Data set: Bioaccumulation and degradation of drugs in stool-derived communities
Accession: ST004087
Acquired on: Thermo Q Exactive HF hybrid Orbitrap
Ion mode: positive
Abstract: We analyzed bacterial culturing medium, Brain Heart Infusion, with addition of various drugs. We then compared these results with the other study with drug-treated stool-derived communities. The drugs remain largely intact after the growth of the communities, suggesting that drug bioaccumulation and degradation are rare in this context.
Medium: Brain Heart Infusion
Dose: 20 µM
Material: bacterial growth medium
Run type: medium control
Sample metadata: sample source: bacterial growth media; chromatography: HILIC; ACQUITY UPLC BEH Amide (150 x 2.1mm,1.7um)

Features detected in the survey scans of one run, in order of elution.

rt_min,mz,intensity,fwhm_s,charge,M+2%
3.01,106.050,3.2e5,3,-,-
3.01,270.120,3.4e6,2,1,-
3.01,333.188,2.1e6,2,-,-
3.01,294.148,1.2e6,2,-,-
3.01,429.246,6.1e5,3,-,-
3.01,408.209,4.4e5,5,-,-
3.01,406.218,3.9e5,4,-,-
3.01,448.240,3.7e5,3,-,-
3.01,301.205,3.6e5,3,-,-
3.01,301.676,3.3e5,2,-,-
3.01,327.221,3.1e5,2,-,-
3.02,377.131,3.7e6,2,1,-
3.02,467.741,1.7e6,2,2,-
3.02,361.183,1.5e6,3,-,-
3.02,194.650,1.4e6,4,2,-
3.02,649.820,1.4e6,3,2,-
3.02,346.209,1.2e6,2,-,-
3.02,277.151,1.0e6,3,-,-
3.02,163.108,9.2e5,2,-,-
3.02,360.199,8.8e5,3,-,-
3.02,230.168,7.6e5,2,-,-
3.02,374.215,7.2e5,3,-,-
3.02,473.345,6.9e5,2,-,-
3.02,654.358,6.8e5,3,-,-
3.02,405.210,6.5e5,3,-,-
3.02,349.208,6.3e5,2,-,-
3.02,409.735,6.1e5,3,2,-
3.02,418.205,5.0e5,3,-,-
3.02,434.238,4.1e5,2,-,-
3.02,445.314,4.0e5,3,-,-
3.02,256.645,3.8e5,3,-,-
3.02,342.141,3.2e5,2,-,-
3.03,327.682,4.4e6,3,2,-
3.03,205.118,1.1e6,2,-,-
3.03,551.231,1.1e6,3,-,-
3.03,377.203,1.0e6,3,-,-
3.03,215.648,9.7e5,3,-,-
3.03,414.217,7.3e5,3,2,-
3.03,237.176,7.3e5,3,-,-
3.03,363.199,6.2e5,3,-,-
3.03,279.677,5.9e5,3,-,-
3.03,244.124,5.8e5,2,-,-
3.03,287.673,4.6e5,2,-,-
3.03,323.200,4.5e5,2,-,-
3.03,298.685,4.4e5,2,-,-
3.03,390.210,4.4e5,4,-,-
3.03,321.208,3.5e5,4,-,-
3.03,459.329,3.4e5,2,-,-
3.03,397.256,4.0e6,2,1,-
3.03,591.294,3.5e6,2,2,-
3.03,507.266,3.4e6,3,2,-
3.03,387.713,2.3e6,2,2,-
3.03,199.132,1.9e6,2,2,-
3.03,201.645,1.7e6,3,2,-
3.03,404.227,1.2e6,2,-,-
3.03,271.104,1.2e6,3,1,-
3.03,338.513,1.1e6,4,3,-
3.03,376.219,1.0e6,4,-,-
3.03,273.174,7.1e5,3,-,-
3.03,252.163,7.0e5,4,-,-
3.03,489.115,5.6e5,2,-,-
3.03,618.309,5.5e5,2,-,-
3.03,287.681,5.0e5,2,-,-
3.03,258.679,5.0e5,3,-,-
3.03,315.688,4.9e5,3,-,-
3.03,287.177,4.8e5,3,-,-
3.03,287.244,4.6e5,3,-,-
3.03,272.682,4.5e5,4,-,-
3.03,307.205,4.4e5,3,-,-
3.03,325.167,3.7e5,2,-,-
3.03,206.127,3.5e5,3,-,-
3.03,542.773,3.3e5,2,-,-
3.03,294.690,3.2e5,3,-,-
3.03,411.246,3.1e5,2,-,-
3.04,262.140,4.6e6,3,1,-
3.04,404.214,3.5e6,2,1,-
3.04,289.162,3.5e6,3,1,26
3.04,290.146,3.2e6,3,-,-
3.04,325.148,1.4e6,3,2,-
3.04,335.193,1.4e6,2,1,-
3.04,295.150,1.2e6,3,-,-
3.04,374.277,1.1e6,3,1,-
3.04,332.193,9.7e5,4,-,-
3.04,237.164,8.9e5,4,2,-
3.04,432.220,8.6e5,2,-,-
3.04,187.642,8.6e5,4,-,-
3.04,391.194,7.5e5,3,-,-
3.04,526.773,7.2e5,2,2,-
3.04,402.283,6.7e5,3,-,-
3.04,319.173,6.6e5,3,-,-
3.04,383.240,6.2e5,3,-,-
3.04,286.685,4.1e5,3,-,-
3.04,294.676,3.6e5,3,-,-
3.04,427.710,3.5e5,3,-,-
3.04,366.213,3.3e5,3,-,-
3.05,517.335,2.4e6,3,1,-
3.05,518.265,2.2e6,2,2,-
3.05,362.204,1.7e6,2,-,-
3.05,266.166,1.3e6,4,2,-
3.05,363.188,1.2e6,3,-,-
